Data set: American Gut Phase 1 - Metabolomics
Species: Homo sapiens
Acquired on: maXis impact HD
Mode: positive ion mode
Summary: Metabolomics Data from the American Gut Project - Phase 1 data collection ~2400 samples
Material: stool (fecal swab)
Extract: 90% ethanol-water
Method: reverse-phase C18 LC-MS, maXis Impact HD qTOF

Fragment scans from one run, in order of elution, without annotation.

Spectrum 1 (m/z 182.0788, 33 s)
# > 60 %
136.0754, 165.0544
# 25–60 %
123.0438, 182.0811
# 5–25 %
119.0490, 147.0434
# ≤ 5 %
91.0524, 124.0502, 137.0797, 166.0552

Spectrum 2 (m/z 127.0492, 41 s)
# > 60 %
127.0496
# 5–25 %
84.9630, 107.8866, 109.0361, 110.0226

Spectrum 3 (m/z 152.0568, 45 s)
# > 60 %
152.0587
# 5–25 %
90.0636, 106.9935, 128.9889, 135.0320, 141.9707
# ≤ 5 %
89.0609

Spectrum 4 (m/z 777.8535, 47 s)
# > 60 %
558.8837, 686.8003
# 25–60 %
386.9825, 559.8865, 777.8560
# 5–25 %
156.0734, 285.9312, 313.9353, 331.9441, 368.9804, 413.9680, 423.7937, 441.8104, 531.8896, 541.8983, 564.8972, 595.7453, 759.8447

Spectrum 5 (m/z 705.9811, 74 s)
# > 60 %
644.0041
# 25–60 %
705.9822
# 5–25 %
248.9875, 290.0578, 290.9252, 291.9218, 333.9962, 368.9406, 474.3711, 554.1636, 560.4753, 572.3970, 579.9346, 602.0222, 620.0142, 643.8609, 645.0178, 702.3516

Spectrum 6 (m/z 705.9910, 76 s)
# > 60 %
644.0082
# 5–25 %
147.0016, 492.8080, 577.4821, 602.0249, 623.0459, 645.0099
# ≤ 5 %
87.1010, 312.9395, 451.2032, 464.2564, 476.9810, 511.6102, 545.8468, 558.0063, 643.8780, 644.8806, 665.9752

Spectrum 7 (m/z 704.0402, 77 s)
# > 60 %
644.0121
# 5–25 %
84.9111, 285.0414, 287.2197, 298.9136, 393.9593, 501.9837, 518.0049, 535.9688, 541.0184, 558.0052, 582.0110, 602.0251, 602.0843, 622.0306, 644.9989, 645.8609, 646.0109

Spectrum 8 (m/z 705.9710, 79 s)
# > 60 %
644.0170
# 5–25 %
254.9219, 315.3593, 333.9507, 472.5169, 500.0014, 502.8349, 541.0712, 544.9329, 568.7562, 602.0148, 603.0190, 613.9670, 622.0294, 645.0042, 667.8696, 685.9878, 703.3171

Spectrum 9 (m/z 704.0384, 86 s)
# > 60 %
644.0101
# 5–25 %
83.0200, 86.0964, 330.8990, 333.0092, 371.9709, 373.9659, 394.9877, 517.9988, 581.9763, 582.0219, 582.1407, 590.8898, 602.0265, 645.0164
# ≤ 5 %
84.0808, 226.9328, 612.9164

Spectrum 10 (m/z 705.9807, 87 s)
# > 60 %
644.0116
# 25–60 %
705.9823
# 5–25 %
80.9461, 86.1018, 272.9765, 355.9950, 393.9899, 489.9757, 582.0150, 602.0242, 603.0237, 645.0215, 662.0169
# ≤ 5 %
82.9319, 84.9561, 298.8846, 374.0401, 634.9837

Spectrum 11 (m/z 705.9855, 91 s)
# > 60 %
644.0121
# 5–25 %
83.0201, 90.0877, 168.0376, 177.0188, 288.9362, 292.1222, 341.9149, 367.9344, 382.9639, 429.9357, 445.9443, 478.0045, 518.0074, 582.0164, 631.7753, 645.0130, 705.9837

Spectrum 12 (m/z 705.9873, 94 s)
# > 60 %
644.0076
# 25–60 %
705.9826
# 5–25 %
86.0938, 130.9973, 331.9537, 407.9492, 435.9359, 445.9663, 455.9951, 465.8047, 470.0611, 526.8074, 527.7700, 531.4635, 602.0215, 643.9396, 645.0201, 646.0122

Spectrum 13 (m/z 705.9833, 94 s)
# > 60 %
644.0112
# 25–60 %
84.9118, 645.0105
# 5–25 %
86.0957, 89.1093, 287.9364, 486.9196, 492.8865, 550.6748, 582.0004, 584.0430, 602.0123, 602.0627, 641.7504, 644.0652
# ≤ 5 %
278.9910, 580.6713, 648.0620

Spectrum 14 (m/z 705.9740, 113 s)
# > 60 %
644.0181
# 25–60 %
705.9811
# 5–25 %
86.9632, 182.9668, 288.9456, 329.9579, 366.7913, 411.8484, 463.9432, 496.5027, 582.0134, 587.9807, 602.0221, 638.7268, 645.0051, 646.0331, 657.9627, 685.9669

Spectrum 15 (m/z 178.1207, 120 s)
# > 60 %
178.1232
# 5–25 %
84.9553, 91.0533, 95.0802, 115.9723, 119.0488, 120.9545, 130.9664, 131.0039, 140.9473, 145.0723, 155.9709, 158.0332, 158.9599, 166.9660

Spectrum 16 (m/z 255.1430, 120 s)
# > 60 %
238.1173
# 25–60 %
195.1082
# 5–25 %
125.0777, 167.1137, 179.9302, 196.8552, 210.1210, 213.9138, 239.1212

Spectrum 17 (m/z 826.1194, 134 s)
# > 60 %
622.0300
# 25–60 %
188.0701, 205.0969
# 5–25 %
159.0919, 623.0372, 624.0387
# ≤ 5 %
245.9371, 246.9205, 247.9385, 248.9164, 285.9509, 289.9371, 333.9408, 411.9789, 416.9616, 455.9839, 475.9950, 647.6669

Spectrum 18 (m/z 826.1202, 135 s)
# > 60 %
622.0291
# 25–60 %
205.0978
# 5–25 %
188.0705, 540.0078, 623.0306
# ≤ 5 %
146.0596, 189.0739, 206.0980, 289.9471, 393.9687, 413.9813, 477.9915, 558.0148, 624.0320

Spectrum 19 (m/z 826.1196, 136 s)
# > 60 %
622.0291
# 5–25 %
188.0704, 205.0968, 540.0040, 623.0321
# ≤ 5 %
146.0599, 189.0731, 206.0999, 393.9699, 477.9940, 558.0137, 624.0404

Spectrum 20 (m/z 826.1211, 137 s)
# > 60 %
622.0296
# 5–25 %
188.0695, 205.0972, 540.0045, 623.0381
# ≤ 5 %
146.0574, 189.0753, 206.1004, 351.9617, 393.9684, 413.9790, 477.9865, 558.0171

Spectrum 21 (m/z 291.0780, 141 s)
# > 60 %
289.0895
# 5–25 %
177.0418, 221.0685, 231.0869
# ≤ 5 %
132.0622, 144.1061, 164.9823, 166.0844, 182.9736, 195.0516, 232.0922, 232.7886, 237.0467, 249.0459, 268.0078, 270.1106, 283.0648, 284.9942

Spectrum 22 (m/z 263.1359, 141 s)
# > 60 %
261.1308
# 25–60 %
263.1350

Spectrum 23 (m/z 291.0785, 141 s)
# > 60 %
289.0900
# ≤ 5 %
163.0293, 175.0909, 177.0410, 195.0519, 221.0725, 231.0844, 251.0824, 251.1540, 265.0961

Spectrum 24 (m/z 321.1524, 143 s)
# > 60 %
321.1515
# 25–60 %
303.1409
# 5–25 %
304.1448
# ≤ 5 %
151.0504, 164.0694, 202.9674, 224.0851, 233.0654, 235.9989, 241.0943, 251.0767, 267.1421, 277.1024, 296.9898, 301.1210, 302.1162, 304.1826, 319.1263

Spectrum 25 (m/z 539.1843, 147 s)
# > 60 %
539.1830
# 5–25 %
182.9766, 217.1060, 240.1405, 248.0305, 252.0854, 253.0766, 256.0407, 267.1244, 347.9629, 363.0816, 385.1227, 394.2255, 450.0515, 470.0381, 472.0997, 492.5628, 537.1568

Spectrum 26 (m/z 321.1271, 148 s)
# > 60 %
319.1354
# 5–25 %
321.1305
# ≤ 5 %
261.1292, 262.1309

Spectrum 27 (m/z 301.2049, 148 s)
# > 60 %
283.1752
# 5–25 %
89.0591, 133.0854, 177.1120, 284.1783
# ≤ 5 %
195.1222

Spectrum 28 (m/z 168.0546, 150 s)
# > 60 %
168.0543
# 5–25 %
126.0428, 139.0514, 148.0546
# ≤ 5 %
84.9601, 100.0291, 108.0316, 113.0345, 116.8571, 117.0387, 127.0442, 131.9838, 135.0483, 146.0428, 150.0491, 150.9927, 155.0471, 163.0287

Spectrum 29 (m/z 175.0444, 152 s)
# > 60 %
175.0436
# 25–60 %
146.0428
# 5–25 %
120.0288, 121.1445, 124.0241, 126.0453, 133.0305, 155.0471, 156.8975, 160.0551
# ≤ 5 %
100.9927, 115.9996, 128.1173, 135.0434, 149.1049, 151.0257

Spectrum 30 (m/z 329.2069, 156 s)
# > 60 %
89.0591, 133.0856, 327.2014
# 25–60 %
177.1120
# 5–25 %
90.0626, 134.0881, 178.1156, 221.1380, 239.1491, 283.1746
# ≤ 5 %
87.0433, 195.1222, 329.2085

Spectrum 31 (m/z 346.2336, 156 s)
# > 60 %
327.2010
# 25–60 %
89.0593, 133.0855, 328.2047
# 5–25 %
177.1121, 183.0777, 221.1381, 329.2055, 344.2270
# ≤ 5 %
90.0625, 134.0883, 239.1477, 283.1747

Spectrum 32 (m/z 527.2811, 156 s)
# > 60 %
527.2798
# 25–60 %
365.1487
# 5–25 %
84.0801, 103.0377, 106.0685, 145.0190, 188.0725, 189.0486, 213.1206, 225.0670, 233.0688, 321.1238, 327.1871, 400.9229, 436.2852
# ≤ 5 %
130.1033, 139.0836, 187.1161

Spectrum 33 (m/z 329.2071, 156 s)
# > 60 %
89.0592, 133.0855, 327.2012
# 25–60 %
177.1118
# 5–25 %
134.0890, 178.1151, 221.1384, 239.1488, 283.1747
# ≤ 5 %
90.0625, 329.2067

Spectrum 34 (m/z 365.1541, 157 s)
# > 60 %
363.1616
# 25–60 %
365.1574
# 5–25 %
305.1577
# ≤ 5 %
233.0661, 306.1596

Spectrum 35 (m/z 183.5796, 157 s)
# > 60 %
161.0645
# 25–60 %
126.0432, 139.0522, 163.0284
# 5–25 %
100.9926, 118.9999, 141.9565, 145.0146, 148.0564, 177.9784, 181.0367
# ≤ 5 %
75.0460, 138.0478, 161.0065, 171.0372

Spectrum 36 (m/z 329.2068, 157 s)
# > 60 %
89.0592, 133.0854, 327.2015
# 25–60 %
177.1116
# 5–25 %
90.0627, 134.0891, 221.1378, 239.1488, 283.1750
# ≤ 5 %
87.0432, 178.1147, 329.2076

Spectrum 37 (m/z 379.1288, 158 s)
# > 60 %
377.1423, 379.1299
# 5–25 %
145.0178, 207.0535, 233.0703, 277.0977, 319.1374
# ≤ 5 %
163.0269, 177.0438, 189.0437, 203.0602, 221.0719, 247.0881, 249.0420, 251.0777, 291.1106, 320.1367, 321.1223

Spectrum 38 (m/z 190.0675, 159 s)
# > 60 %
190.0674
# 25–60 %
161.0653
# 5–25 %
139.0517, 148.0563, 168.0552
# ≤ 5 %
75.0185, 86.9752, 96.0907, 126.0435, 127.0441, 130.0443, 138.0515, 138.9674, 145.0211, 152.0563, 157.9662, 163.0280, 178.9958

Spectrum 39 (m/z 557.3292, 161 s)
# > 60 %
557.3285
# 5–25 %
555.2612
# ≤ 5 %
89.0618, 127.0500, 127.1189, 139.1194, 213.1188, 230.1455, 385.2041, 393.2108, 407.1916, 443.5274, 474.1917, 490.2341, 512.8005, 539.2465, 554.2144, 555.1703

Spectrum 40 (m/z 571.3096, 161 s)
# > 60 %
393.2091, 571.3105
# 25–60 %
569.2416
# 5–25 %
187.0830, 213.1250, 214.1066, 234.0470, 259.1011, 301.0380, 394.2232, 407.2034, 419.1654, 493.1193, 521.1075, 565.4570, 569.1241, 569.3398
# ≤ 5 %
288.1517

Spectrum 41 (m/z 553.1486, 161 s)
# > 60 %
473.1978
# 25–60 %
474.2042, 553.1465
# 5–25 %
89.0572, 210.1127, 216.9848, 282.0340, 301.1086, 343.4142, 371.2289, 393.2078, 453.2209, 490.2270, 491.2439, 537.3264, 539.2700, 544.2384, 550.3033

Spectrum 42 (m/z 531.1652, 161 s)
# > 60 %
437.2348, 451.2136
# 25–60 %
453.2153, 459.2190
# 5–25 %
91.0538, 103.0427, 143.0892, 353.8319, 370.1500, 393.0639, 393.2064, 404.2054, 432.3008, 438.2396, 441.0581, 452.2213, 505.5910, 528.2690

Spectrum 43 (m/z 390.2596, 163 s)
# > 60 %
371.2278
# 25–60 %
89.0591, 133.0857
# 5–25 %
177.1118, 205.0915, 221.1377, 372.2317, 388.2543
# ≤ 5 %
90.0626, 134.0896, 283.1759, 327.2003, 373.2336

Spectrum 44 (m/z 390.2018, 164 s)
# > 60 %
371.2277
# 25–60 %
89.0593, 133.0856, 205.0911
# 5–25 %
177.1120, 372.2313, 388.2541
# ≤ 5 %
134.0889, 178.1155, 221.1382, 265.1642, 283.1759, 327.2006, 373.2332

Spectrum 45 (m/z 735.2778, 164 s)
# > 60 %
735.2774
# 25–60 %
409.1739
# 5–25 %
207.0538, 233.0699, 277.0969, 365.1480, 410.1794
# ≤ 5 %
145.0213, 189.0413, 203.0933, 234.0730, 251.0777, 259.0837, 301.0948, 321.1200, 393.2104, 607.1667, 733.2512

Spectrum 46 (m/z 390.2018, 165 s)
# > 60 %
371.2278
# 25–60 %
89.0592, 133.0857, 205.0911
# 5–25 %
177.1118, 372.2313, 388.2549
# ≤ 5 %
134.0891, 178.1152, 221.1384, 265.1646, 283.1754, 327.2009, 373.2326

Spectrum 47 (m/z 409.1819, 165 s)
# > 60 %
407.1892
# 25–60 %
409.1842
# 5–25 %
349.1822

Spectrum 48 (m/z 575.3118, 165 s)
# > 60 %
205.0914
# 5–25 %
390.2019
# ≤ 5 %
183.0779, 206.0934, 207.0882, 390.7035

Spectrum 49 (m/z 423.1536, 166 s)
# > 60 %
423.1542
# 5–25 %
207.0539, 233.0698, 321.1238, 421.1683
# ≤ 5 %
163.0279, 189.0443, 208.0596, 249.0375, 251.0822, 263.0555, 277.0930, 291.1088, 293.0672, 305.1595, 363.1626, 365.1499, 381.1178

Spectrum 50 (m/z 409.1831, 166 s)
# > 60 %
407.1890
# 5–25 %
349.1840, 409.1847

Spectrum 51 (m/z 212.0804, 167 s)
# > 60 %
212.0818
# 5–25 %
139.0503, 161.0642, 163.0294, 183.0765, 205.0092
# ≤ 5 %
103.0376, 138.0578, 147.0362, 152.0563, 160.0432, 169.0586, 170.0524, 176.9837, 185.0147, 190.0681, 196.0763, 207.0540

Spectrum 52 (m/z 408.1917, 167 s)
# > 60 %
408.1927
# 25–60 %
349.1838
# 5–25 %
350.1881

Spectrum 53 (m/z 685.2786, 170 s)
# > 60 %
415.2538
# 5–25 %
89.0590, 133.0853, 156.0110, 177.1117, 271.0315, 416.2573
# ≤ 5 %
221.1386, 417.2586

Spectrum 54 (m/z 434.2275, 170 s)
# > 60 %
415.2535
# 25–60 %
89.0592, 133.0854, 227.1042, 432.2804
# 5–25 %
177.1120, 221.1374, 416.2572
# ≤ 5 %
134.0886, 265.1644, 327.2004, 371.2268, 417.2594

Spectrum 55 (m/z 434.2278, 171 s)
# > 60 %
415.2539
# 25–60 %
89.0593, 133.0856, 227.1045, 416.2574, 432.2799
# 5–25 %
177.1123, 221.1383, 417.2608
# ≤ 5 %
134.0885, 178.1145, 265.1642, 309.1910, 327.2018, 371.2281

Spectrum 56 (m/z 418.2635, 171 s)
# > 60 %
89.0592, 133.0856, 416.2576
# 25–60 %
134.0890, 177.1119, 178.1155
# 5–25 %
90.0626, 135.0910, 221.1385, 222.1414, 328.2051, 372.2310, 415.2533
# ≤ 5 %
87.0435, 131.0700, 179.1176, 266.1687, 418.2634

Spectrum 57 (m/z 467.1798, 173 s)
# > 60 %
465.1949, 467.1810
# 5–25 %
233.0680, 349.1862, 407.1891
# ≤ 5 %
189.0404, 207.0531, 221.0736, 251.0812, 277.0944, 321.1164, 365.1490, 408.1926, 409.1779

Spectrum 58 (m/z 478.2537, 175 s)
# > 60 %
459.2797
# 25–60 %
89.0592, 133.0853, 249.1176, 476.3063
# 5–25 %
177.1117, 221.1384, 460.2833
# ≤ 5 %
134.0889, 265.1635, 309.1899, 371.2273, 415.2539, 461.2855

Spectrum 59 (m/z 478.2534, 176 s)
# > 60 %
459.2796
# 25–60 %
89.0591, 133.0856, 249.1171, 476.3062
# 5–25 %
177.1118, 221.1374, 460.2834
# ≤ 5 %
87.0435, 134.0887, 178.1150, 250.1193, 265.1651, 309.1911, 327.2025, 371.2264, 415.2539, 461.2840

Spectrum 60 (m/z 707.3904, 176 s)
# > 60 %
249.1174
# 5–25 %
250.1195, 478.2544
# ≤ 5 %
227.1041, 251.1132, 478.7555
